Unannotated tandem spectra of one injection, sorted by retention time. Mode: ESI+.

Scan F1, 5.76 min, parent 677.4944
pic 87.0397 / 5
pic 99.0735 / 7
pic 108.0825 / 37
pic 117.0855 / 24
pic 137.1023 / 20
pic 146.1091 / 7
pic 157.1194 / 13
pic 166.1268 / 17
pic 175.1291 / 46
pic 191.1332 / 5
pic 204.1519 / 14
pic 233.1768 / 22
pic 234.1586 / 6
pic 262.1898 / 6
pic 311.3059 / 6
pic 337.1141 / 32
pic 338.1045 / 19
pic 365.1358 / 100
pic 366.1372 / 10
pic 489.3465 / 5
pic 674.4634 / 11
pic 675.4421 / 27

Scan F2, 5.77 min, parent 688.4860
pic 99.0762 / 22
pic 115.0720 / 23
pic 117.0867 / 53
pic 157.0976 / 38
pic 175.1306 / 46
pic 186.1222 / 100
pic 215.1467 / 47
pic 233.1728 / 37
pic 244.1656 / 24
pic 273.1871 / 46
pic 302.2081 / 47
pic 331.2192 / 25
pic 371.2492 / 20
pic 389.2541 / 23
pic 447.2929 / 22
pic 448.2996 / 15
pic 505.3338 / 45
pic 561.3627 / 13
pic 563.3702 / 17
pic 619.3962 / 12
pic 621.4069 / 19
pic 685.4718 / 28

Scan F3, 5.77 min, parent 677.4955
pic 87.0402 / 10
pic 99.0768 / 10
pic 101.0916 / 12
pic 108.0821 / 46
pic 115.0708 / 14
pic 117.0874 / 72
pic 137.1037 / 37
pic 146.1095 / 10
pic 166.1249 / 22
pic 175.1303 / 69
pic 195.1463 / 11
pic 204.1518 / 45
pic 233.1721 / 48
pic 262.2019 / 16
pic 291.2181 / 10
pic 337.1038 / 28
pic 365.1368 / 100
pic 366.1386 / 22
pic 367.2674 / 15
pic 675.3757 / 19
pic 675.4484 / 23
pic 677.4897 / 12

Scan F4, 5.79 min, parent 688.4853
pic 117.0868 / 60
pic 157.1197 / 25
pic 175.1317 / 58
pic 185.1151 / 33
pic 186.1221 / 100
pic 215.1434 / 94
pic 233.1730 / 48
pic 244.1639 / 76
pic 273.1825 / 37
pic 291.2180 / 22
pic 331.2213 / 23
pic 389.2487 / 54
pic 447.2895 / 20
pic 448.2991 / 20
pic 505.3329 / 35
pic 563.3783 / 35
pic 621.4208 / 29
pic 680.4684 / 22
pic 685.4489 / 36
pic 685.4910 / 35
pic 686.4482 / 44
pic 686.9525 / 24

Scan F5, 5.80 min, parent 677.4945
pic 87.0392 / 21
pic 99.0755 / 20
pic 101.0909 / 19
pic 108.0810 / 61
pic 115.0708 / 33
pic 117.0876 / 79
pic 137.1038 / 52
pic 157.1198 / 16
pic 166.1255 / 54
pic 175.1306 / 100
pic 195.1479 / 19
pic 204.1523 / 40
pic 233.1742 / 89
pic 234.1762 / 12
pic 251.1855 / 10
pic 262.1956 / 27
pic 291.2167 / 27
pic 337.1053 / 18
pic 365.1361 / 60
pic 366.1412 / 19
pic 367.2669 / 16
pic 425.3087 / 16

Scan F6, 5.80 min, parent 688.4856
pic 81.0280 / 26
pic 99.0763 / 16
pic 115.0722 / 28
pic 117.0877 / 63
pic 157.1020 / 27
pic 175.1307 / 47
pic 186.1229 / 56
pic 215.1469 / 59
pic 233.1785 / 23
pic 244.1657 / 70
pic 273.1839 / 37
pic 302.2085 / 30
pic 331.2085 / 17
pic 389.2510 / 41
pic 447.2943 / 39
pic 505.3395 / 36
pic 563.3775 / 27
pic 621.4210 / 17
pic 679.4589 / 23
pic 685.4755 / 26
pic 686.4488 / 100
pic 686.9557 / 54

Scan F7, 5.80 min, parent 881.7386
pic 159.1033 / 2
pic 177.1056 / 3
pic 234.1383 / 3
pic 383.7199 / 3
pic 441.3740 / 98
pic 441.4290 / 6
pic 442.3747 / 31
pic 443.3710 / 6
pic 451.3488 / 8
pic 452.3391 / 3
pic 563.4500 / 3
pic 639.8779 / 3
pic 683.3721 / 2
pic 856.5461 / 4
pic 857.5657 / 2
pic 877.5928 / 5
pic 877.6326 / 4
pic 878.5590 / 100
pic 879.0578 / 87
pic 879.4595 / 2
pic 879.5652 / 50
pic 880.0610 / 19

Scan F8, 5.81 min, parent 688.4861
pic 81.0249 / 27
pic 99.0762 / 21
pic 115.0695 / 28
pic 117.0870 / 65
pic 157.1021 / 52
pic 175.1322 / 51
pic 185.1158 / 20
pic 186.1218 / 100
pic 215.1435 / 77
pic 233.1743 / 27
pic 244.1652 / 53
pic 273.1881 / 44
pic 302.2084 / 37
pic 331.2189 / 17
pic 389.2504 / 21
pic 447.2945 / 29
pic 505.3326 / 20
pic 563.3716 / 19
pic 621.4188 / 23
pic 679.4567 / 16
pic 686.4499 / 62
pic 686.9479 / 52

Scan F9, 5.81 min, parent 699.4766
pic 86.0923 / 1
pic 186.1225 / 1
pic 191.0961 / 1
pic 215.1452 / 1
pic 233.1697 / 1
pic 239.0249 / 1
pic 273.1936 / 1
pic 302.2050 / 2
pic 360.2419 / 1
pic 401.2290 / 1
pic 421.3470 / 1
pic 425.1482 / 1
pic 493.3155 / 1
pic 563.3593 / 1
pic 621.4243 / 1
pic 679.4559 / 1
pic 696.5463 / 1
pic 696.9950 / 1
pic 697.4620 / 2
pic 697.5003 / 2
pic 697.9626 / 1
pic 699.4763 / 100

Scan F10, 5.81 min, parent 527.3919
pic 125.0935 / 6
pic 137.1272 / 3
pic 145.0892 / 3
pic 174.0941 / 4
pic 188.0873 / 3
pic 191.1807 / 3
pic 199.1099 / 4
pic 223.1281 / 3
pic 227.1256 / 7
pic 245.1377 / 9
pic 277.1811 / 3
pic 341.3048 / 8
pic 412.2839 / 3
pic 483.2587 / 3
pic 511.3647 / 4
pic 511.4038 / 10
pic 524.3573 / 12
pic 524.4277 / 4
pic 524.6011 / 7
pic 525.3647 / 3
pic 525.4139 / 21
pic 527.3921 / 100

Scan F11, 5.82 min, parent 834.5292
pic 87.0404 / 4
pic 133.0793 / 4
pic 238.1789 / 3
pic 287.1715 / 3
pic 291.1843 / 3
pic 335.2243 / 3
pic 374.2839 / 3
pic 409.7767 / 3
pic 468.3450 / 4
pic 527.2992 / 3
pic 652.5957 / 4
pic 661.4456 / 5
pic 668.5876 / 4
pic 771.9843 / 5
pic 830.5897 / 3
pic 831.4833 / 3
pic 831.5733 / 19
pic 831.8644 / 3
pic 832.0528 / 9
pic 832.5570 / 11
pic 833.0238 / 5
pic 834.5319 / 100

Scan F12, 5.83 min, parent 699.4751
pic 175.1303 / 1
pic 177.1263 / 2
pic 180.1044 / 1
pic 217.1660 / 1
pic 244.1646 / 2
pic 245.1323 / 1
pic 302.7044 / 2
pic 327.1408 / 1
pic 389.2482 / 1
pic 390.2664 / 1
pic 401.2445 / 1
pic 448.2967 / 1
pic 505.3344 / 2
pic 527.4165 / 1
pic 530.3613 / 1
pic 551.3507 / 1
pic 676.0796 / 1
pic 692.4247 / 1
pic 696.4915 / 1
pic 697.4310 / 2
pic 697.5083 / 3
pic 699.4750 / 100

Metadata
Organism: Homo sapiens
Acquired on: maXis
Study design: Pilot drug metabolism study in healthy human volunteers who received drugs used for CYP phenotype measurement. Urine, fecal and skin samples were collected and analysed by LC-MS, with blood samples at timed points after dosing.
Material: skin
Clinical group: healthy
Study: DrugMetabolism
